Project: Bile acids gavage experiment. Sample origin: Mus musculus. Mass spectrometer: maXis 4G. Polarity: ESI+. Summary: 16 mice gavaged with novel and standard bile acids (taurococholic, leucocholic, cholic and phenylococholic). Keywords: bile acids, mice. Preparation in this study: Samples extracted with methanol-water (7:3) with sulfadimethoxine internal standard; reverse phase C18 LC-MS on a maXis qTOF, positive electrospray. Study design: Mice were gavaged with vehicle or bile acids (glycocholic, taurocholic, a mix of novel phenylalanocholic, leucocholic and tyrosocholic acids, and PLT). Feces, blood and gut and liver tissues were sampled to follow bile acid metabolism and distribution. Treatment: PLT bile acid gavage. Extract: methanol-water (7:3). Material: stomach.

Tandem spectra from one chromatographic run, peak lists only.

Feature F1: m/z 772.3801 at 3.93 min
mass/charge: 120.0842,288.1340,303.1414,400.1967,401.1986,547.2659,619.8151,620.3146,620.8174,689.8435,690.3470,690.8482,693.3499,772.3839
RelativeIntensity: 8,6,4,16,3,3,10,8,4,4,4,3,3,100

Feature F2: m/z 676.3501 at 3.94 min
mass/charge: 131.1228,136.0792,147.0784,217.0808,217.1399,234.1100,242.1505,370.2014,417.2097,478.2278,479.2317,500.2094,501.2203,676.3593
RelativeIntensity: 31,22,34,18,19,68,92,22,18,81,29,100,28,45

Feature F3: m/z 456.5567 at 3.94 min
mass/charge: 86.1017,120.0842,129.1053,136.0786,161.0949,166.0897,199.1848,208.0987,211.1410,227.1739,229.1538,230.1580,231.1189,284.1406
RelativeIntensity: 36,17,28,25,17,26,46,15,17,25,100,20,15,21

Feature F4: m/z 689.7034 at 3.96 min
mass/charge: 129.1074,159.0911,166.0617,204.0988,209.1397,220.1091,237.1348,263.1397,350.2200,376.1833,488.2785,674.3560,675.3588,689.7061
RelativeIntensity: 33,18,15,16,21,24,100,17,27,44,23,24,17,38

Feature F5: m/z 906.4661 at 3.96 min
mass/charge: 199.1425,256.1413,262.1376,284.1339,385.1847,527.2621,545.2705,546.2708,547.2763,645.3330,708.3355,709.3400,746.3862,906.4738
RelativeIntensity: 5,5,12,8,14,7,100,26,7,5,22,9,8,37

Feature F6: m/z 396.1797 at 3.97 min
mass/charge: 86.1013,101.0748,120.0834,142.1252,180.1032,187.1459,188.1481
RelativeIntensity: 7,8,18,8,18,100,14

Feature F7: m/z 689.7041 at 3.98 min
mass/charge: 129.1055,159.0948,166.0641,204.0987,220.1077,237.1335,344.1617,350.2184,376.1855,400.2159,488.2812,568.3121,674.3625,689.7095
RelativeIntensity: 28,16,27,16,22,100,18,36,29,18,25,20,26,36

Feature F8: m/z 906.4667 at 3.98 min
mass/charge: 161.0935,256.1455,262.1400,284.1380,362.2052,385.1865,527.2581,545.2703,546.2725,547.2681,708.3372,709.3373,746.3894,906.4716
RelativeIntensity: 5,9,19,16,5,13,7,100,33,5,23,7,7,30

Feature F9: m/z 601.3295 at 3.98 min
mass/charge: 86.1013,130.0538,147.0807,211.1442,217.0817,217.1284,229.1531,234.1081,237.1316,245.1281,377.1816,478.2260,479.2278,498.2662
RelativeIntensity: 19,22,35,32,23,29,41,76,16,35,44,100,22,16

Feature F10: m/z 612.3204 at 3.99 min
mass/charge: 86.1026,110.0777,136.0778,169.0990,171.1499,199.1435,215.1362,226.1550,242.1482,245.0760,362.2022,432.7263,478.2292,500.2156
RelativeIntensity: 23,21,58,21,83,100,21,20,22,26,31,33,26,24

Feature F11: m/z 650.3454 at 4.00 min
mass/charge: 159.0786,187.0725,201.1237,245.0756,316.1123,317.1169,369.1749,387.1829,415.1812,458.3054,459.3101,571.3885,642.4255,650.3489
RelativeIntensity: 9,48,11,12,100,14,9,15,24,31,9,15,15,12

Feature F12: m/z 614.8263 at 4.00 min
mass/charge: 136.0789,171.1492,199.1438,217.0823,245.0762,245.1871,246.0801,316.1478,344.1429,401.1671,458.3031,514.2487,571.3851,614.8265
RelativeIntensity: 12,11,21,31,100,7,10,6,29,8,29,7,14,6

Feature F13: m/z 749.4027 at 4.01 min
mass/charge: 186.1310,187.1090,188.1138,213.1567,300.1908,386.2020,442.2048,457.2354,460.2137,573.2973,626.3248,722.3843,739.4054,740.4081
RelativeIntensity: 5,100,9,5,15,12,5,10,5,6,7,5,18,10

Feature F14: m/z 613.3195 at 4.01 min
mass/charge: 129.1053,136.0780,171.1504,181.0612,185.1666,199.1431,217.0818,245.0767,245.1841,246.0782,344.1406,401.1690,458.3042,571.3902
RelativeIntensity: 8,13,7,6,7,12,32,100,8,9,22,7,32,11

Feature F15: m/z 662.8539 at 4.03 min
mass/charge: 136.0782,185.1658,213.1599,214.1630,235.1445,263.1376,302.1481,312.2265,313.2307,425.7140,426.2159,447.2966,465.2053,475.2889
RelativeIntensity: 14,56,100,16,18,18,35,82,19,12,11,11,11,15

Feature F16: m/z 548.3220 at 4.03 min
mass/charge: 120.0846,183.1490,202.0837,211.1449,229.1555,230.1560,280.1621,298.1727,316.1858,344.1523,429.2460,457.2400,525.2990,526.3211
RelativeIntensity: 9,14,9,10,100,17,9,20,22,8,8,13,9,13

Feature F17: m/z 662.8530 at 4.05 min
mass/charge: 185.1662,213.1603,214.1653,215.1430,235.1426,263.1343,302.1479,312.2263,313.2280,325.1854,425.7129,426.2109,447.2905,475.2932
RelativeIntensity: 54,100,11,8,24,8,11,75,13,8,9,10,10,18

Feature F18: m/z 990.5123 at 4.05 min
mass/charge: 213.1258,244.1363,343.1958,372.1898,407.1785,421.2457,451.2273,614.3289,681.3935,794.4822,807.4523,957.3952,988.5296,990.4987
RelativeIntensity: 10,6,8,16,6,8,6,11,8,7,6,6,9,100

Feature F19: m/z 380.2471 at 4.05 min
mass/charge: 112.0919,120.0833,146.1213,147.1143,159.0951,162.0953,173.1271,185.1035,207.1169,208.1185,211.1475,253.1614,255.1316,380.2501
RelativeIntensity: 7,78,33,8,8,16,14,7,12,7,7,15,7,100

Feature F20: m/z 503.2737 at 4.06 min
mass/charge: 120.0848,129.1044,147.0782,159.0923,160.0946,166.0606,170.0632,185.1637,186.1250,220.1066,237.1356,350.2196,431.2612,471.2732
RelativeIntensity: 22,47,30,100,42,24,35,24,46,32,93,29,52,21

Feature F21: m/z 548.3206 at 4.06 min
mass/charge: 86.1027,110.0747,120.0847,136.0792,201.1218,229.1551,230.1595,263.1355,272.1705,279.1293,298.1747,316.1808,320.1616,457.2365
RelativeIntensity: 26,30,43,20,21,100,31,29,19,18,19,24,20,24

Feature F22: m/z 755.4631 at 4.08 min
mass/charge: 147.0788,257.1272,258.1437,292.1295,311.1694,328.2211,329.2216,330.2004,428.2504,624.3677,682.3170,683.3357,712.3953,755.4648
RelativeIntensity: 34,23,21,31,21,80,26,40,34,22,100,38,29,79

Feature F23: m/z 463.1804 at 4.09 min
mass/charge: 84.0871,86.1006,100.0780,110.0764,112.0909,120.0855,129.1070,137.0726,199.0419,231.0627,287.1411,448.1597,449.1560,463.1803
RelativeIntensity: 4,8,4,8,5,25,10,6,7,4,7,7,5,100

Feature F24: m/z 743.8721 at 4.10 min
mass/charge: 147.0767,242.1498,243.1090,243.1380,260.1634,357.1751,359.1668,374.2019,380.2501,386.1999,487.2292,601.3019,618.3184,619.3156
RelativeIntensity: 17,22,19,22,31,18,23,22,50,27,16,20,100,43

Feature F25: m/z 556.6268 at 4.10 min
mass/charge: 86.0987,110.0767,120.0841,129.1044,146.1180,159.0939,160.0950,187.0860,237.1299,242.1478,259.1073,276.1353,350.2143,370.2074
RelativeIntensity: 19,14,14,26,18,100,15,19,25,20,38,16,21,18

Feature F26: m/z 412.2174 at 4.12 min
mass/charge: 86.0992,110.0740,117.0372,120.0846,130.0662,131.0532,136.0784,147.0437,177.0553,180.1033,203.1192,284.0546,325.1595,412.2172
RelativeIntensity: 9,18,10,17,7,8,9,14,42,18,7,8,7,100

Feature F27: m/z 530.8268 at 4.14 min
mass/charge: 86.1003,101.0743,110.0753,131.1220,208.0950,214.1565,225.1248,240.1001,242.1488,257.1237,269.1610,310.2070,368.2234,370.2092
RelativeIntensity: 32,18,39,55,20,21,24,22,100,21,99,18,26,24

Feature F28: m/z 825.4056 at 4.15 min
mass/charge: 260.1590,261.1595,318.1604,355.1781,374.2064,380.2476,465.1329,465.1981,466.2007,467.2034,487.2146,618.3250,619.3240,825.4113
RelativeIntensity: 14,6,6,8,6,12,6,100,46,14,6,41,13,9

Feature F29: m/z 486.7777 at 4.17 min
mass/charge: 86.1023,129.1066,130.0532,147.0795,217.1330,240.0973,245.1299,246.1425,257.1266,263.1397,352.1971,353.1800,370.2071,483.2887
RelativeIntensity: 10,10,34,85,13,13,12,20,36,100,11,35,24,18

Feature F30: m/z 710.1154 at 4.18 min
mass/charge: 132.1044,185.1665,186.0843,187.0780,201.1002,201.1296,203.1375,214.1248,237.1340,244.0910,258.1016,315.1322,343.1571,446.2237
RelativeIntensity: 38,12,17,13,13,13,100,14,41,27,12,18,12,28

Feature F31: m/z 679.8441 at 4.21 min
mass/charge: 129.1053,136.0783,171.1496,199.1447,200.1487,211.1449,245.1117,317.1861,362.2056,363.2076,499.2501,499.7498,580.7820,581.2817
RelativeIntensity: 12,50,38,100,10,10,22,9,21,10,34,14,25,17

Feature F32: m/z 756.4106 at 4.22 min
mass/charge: 120.0836,177.0570,201.1241,202.1265,216.0953,242.1531,314.2031,370.2015,463.1767,498.2617,573.3102,626.3250,739.4135,740.4064
RelativeIntensity: 5,5,100,12,5,8,11,7,8,5,11,5,14,8

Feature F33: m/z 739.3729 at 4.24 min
mass/charge: 226.1181,243.1337,260.1614,374.1986,463.1849,472.2135,487.2315,600.2703,601.2947,602.3091,618.3224,619.3231,620.3257,731.4131
RelativeIntensity: 7,7,8,11,18,9,11,11,14,7,100,30,9,13

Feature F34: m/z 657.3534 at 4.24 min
mass/charge: 120.0832,136.0785,159.0833,187.0717,217.1301,229.1568,263.1410,316.1122,369.1735,387.1900,416.1817,472.3234,585.4122,657.3558
RelativeIntensity: 33,21,17,29,15,19,19,100,15,20,13,32,25,15

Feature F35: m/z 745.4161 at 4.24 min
mass/charge: 110.0734,120.0842,136.0756,171.1500,199.1456,240.0974,257.1239,263.1407,325.1854,353.1780,370.2058,463.1778,466.2799,483.2920
RelativeIntensity: 28,29,57,35,46,35,71,62,41,64,100,33,24,70

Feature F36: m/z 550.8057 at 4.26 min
mass/charge: 120.0839,129.1047,240.0977,242.1486,243.1329,257.1255,339.1638,352.1971,353.1838,359.1677,370.2057,465.2777,483.2878,484.2995
RelativeIntensity: 43,34,34,61,45,41,61,41,71,50,100,47,73,33

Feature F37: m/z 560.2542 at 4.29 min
mass/charge: 86.1030,101.0764,110.0761,136.0778,147.0440,173.1270,178.0895,207.1126,213.1602,217.1317,240.0945,263.1429,334.1695,558.2344
RelativeIntensity: 17,16,34,100,11,13,14,12,12,16,13,16,16,12

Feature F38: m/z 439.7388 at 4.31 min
mass/charge: 120.0835,145.0307,177.0562,178.0596,217.1329,233.1642,245.1275,248.1297,265.1545
RelativeIntensity: 10,14,100,7,4,4,4,5,15

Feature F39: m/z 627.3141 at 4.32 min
mass/charge: 115.0885,198.1243,226.1176,227.1220,243.1322,354.1766,473.2508,487.2318,501.2462,614.3276,615.3367,618.3232,618.8052,627.3186
RelativeIntensity: 15,28,97,19,18,47,14,14,22,39,13,26,13,100

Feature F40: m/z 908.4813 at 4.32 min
mass/charge: 177.0565,257.1218,353.1835,370.2094,426.2031,463.1837,464.1878,465.1879,465.2849,466.1895,466.2708,483.2913,484.2859,908.4816
RelativeIntensity: 4,8,13,15,23,87,100,40,7,5,5,27,6,7

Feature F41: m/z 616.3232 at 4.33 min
mass/charge: 226.1196,242.1511,243.1069,243.1375,260.1586,354.1750,359.1688,374.2025,487.2268,501.2439,502.2474,586.3345,601.2971,614.3276
RelativeIntensity: 40,25,25,28,19,63,31,19,32,69,21,22,25,100

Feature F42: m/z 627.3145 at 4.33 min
mass/charge: 182.0817,198.1276,217.1339,226.1198,245.1285,329.1481,354.1760,426.2015,427.2045,501.2447,599.3101,614.3310,618.3181,627.3203
RelativeIntensity: 22,14,45,59,43,19,19,100,29,17,20,22,24,57

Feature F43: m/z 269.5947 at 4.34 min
mass/charge: 136.0557,145.0307,149.0612,175.0627,177.0557,178.0581,214.0149,235.9982,237.0097,248.1270,253.0228,254.0055,255.0187,268.0467
RelativeIntensity: 11,94,15,11,100,29,11,22,11,15,27,28,24,23

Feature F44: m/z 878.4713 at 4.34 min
mass/charge: 177.0568,265.1531,359.1717,374.1993,441.2000,463.1871,487.2249,488.2278,601.2952,618.3222,619.3251,620.3245,622.8035,878.4786
RelativeIntensity: 19,25,18,11,30,8,16,6,10,100,38,9,8,18

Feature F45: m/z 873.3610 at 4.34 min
mass/charge: 129.1062,292.1292,354.1691,359.1666,433.1696,434.1738,463.1814,464.1836,480.2731,481.2928,487.2321,614.3260,618.3221,619.3252
RelativeIntensity: 8,8,10,10,100,24,85,19,10,7,9,10,27,8

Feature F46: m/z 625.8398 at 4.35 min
mass/charge: 120.0836,136.0791,182.0830,217.1323,226.1177,245.1283,329.1512,426.1988,427.2072,599.3154,622.0306,622.8003,623.0297,623.3027
RelativeIntensity: 27,21,22,51,24,55,25,100,21,23,22,19,55,15

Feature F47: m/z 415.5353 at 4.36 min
mass/charge: 119.0532,120.0830,121.0872,136.0783,137.0762,147.0460,166.0828,181.0943,182.1027,202.0779,227.1718,240.0535,388.1960,402.6948
RelativeIntensity: 9,23,6,100,6,20,6,6,6,8,6,6,7,9

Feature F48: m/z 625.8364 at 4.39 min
mass/charge: 84.0879,86.1015,120.0838,198.1233,201.1177,217.1324,226.1168,242.1542,245.1256,426.2062,622.0217,623.0325,623.8580,624.0339
RelativeIntensity: 17,16,30,13,12,43,14,20,16,13,25,100,23,15

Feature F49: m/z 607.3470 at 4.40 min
mass/charge: 185.1680,211.1414,217.1355,242.1507,245.1299,298.1776,342.2364,355.2325,359.1674,370.2078,483.2904,487.2271,596.3780,601.2928
RelativeIntensity: 28,25,23,100,23,23,39,25,52,93,57,26,37,24

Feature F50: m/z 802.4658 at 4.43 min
mass/charge: 182.0806,189.0859,192.0633,208.0625,213.1599,226.1154,353.2137,489.2686,490.2710,504.2757,505.3012,593.2693,715.3945,802.4738
RelativeIntensity: 13,8,10,9,9,13,8,100,25,16,10,8,11,38

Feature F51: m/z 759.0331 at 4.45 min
mass/charge: 157.1342,185.1292,185.1642,186.0863,201.1307,208.0682,228.1343,260.1619,299.1689,300.1700,384.2583,412.2591,482.2501,499.2813
RelativeIntensity: 38,69,13,13,17,12,25,12,100,17,20,18,15,14

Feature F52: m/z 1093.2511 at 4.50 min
mass/charge: 130.0571,138.0575,177.0507,207.0601,465.2856,478.2161,866.5211,910.3397,978.7336,988.6924,1072.3773,1089.5096,1091.1290,1091.5496
RelativeIntensity: 81,66,100,64,65,67,98,72,67,70,87,67,75,64

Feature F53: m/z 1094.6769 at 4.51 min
mass/charge: 229.1556,352.1047,456.2751,526.3212,527.3278,569.3641,570.3674,639.4129,640.4168,848.5189,866.5449,867.5341,868.5496,1094.6816
RelativeIntensity: 7,6,15,87,28,28,11,11,7,9,36,17,6,100

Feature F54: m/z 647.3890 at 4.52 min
mass/charge: 136.0788,172.1092,183.1518,185.1288,211.1403,229.1553,230.1575,273.1453,298.1776,313.1866,316.1871,526.3333,527.3246,644.0118
RelativeIntensity: 8,8,9,13,8,100,13,7,8,9,31,10,13,13

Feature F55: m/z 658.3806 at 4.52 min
mass/charge: 86.1031,172.1119,187.0713,200.1041,229.1552,230.1605,237.1361,244.0953,313.1834,316.1849,458.3052,459.3093,571.3970,642.4233
RelativeIntensity: 21,16,20,20,100,16,30,22,22,17,72,17,41,31

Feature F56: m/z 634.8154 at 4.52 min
mass/charge: 120.0841,185.1268,201.1230,213.1257,229.1556,230.1589,241.1249,298.1736,313.1907,316.1852,369.1683,384.2217,526.3173,552.2234
RelativeIntensity: 9,8,12,11,100,14,9,12,9,10,9,12,9,7

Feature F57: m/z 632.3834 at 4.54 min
mass/charge: 200.1021,226.1218,229.1546,230.1583,298.1762,313.1870,316.1858,317.1869,384.2192,455.2625,512.2823,526.3209,527.3258,625.3669
RelativeIntensity: 4,4,100,15,11,13,18,5,6,5,5,13,6,12

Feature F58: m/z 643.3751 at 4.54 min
mass/charge: 172.1102,182.0942,200.1035,201.1051,229.1546,230.1588,298.1757,313.1847,314.1881,316.1849,367.1945,526.3190,548.3034,643.3724
RelativeIntensity: 8,4,16,4,100,11,7,11,4,17,4,11,5,4

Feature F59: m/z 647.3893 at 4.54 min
mass/charge: 200.1033,211.1440,229.1543,230.1573,298.1768,313.1894,316.1873,317.1856,526.3181,527.3190,639.4086,644.0125
RelativeIntensity: 10,4,100,17,14,7,18,5,12,4,5,5

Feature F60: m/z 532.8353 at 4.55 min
mass/charge: 86.0993,104.0575,183.1499,185.1319,229.1553,230.1547,231.1689,242.1467,298.1756,313.1882,316.1833,398.2770,426.2659,462.2633
RelativeIntensity: 23,29,13,19,100,34,22,21,32,36,16,15,35,13
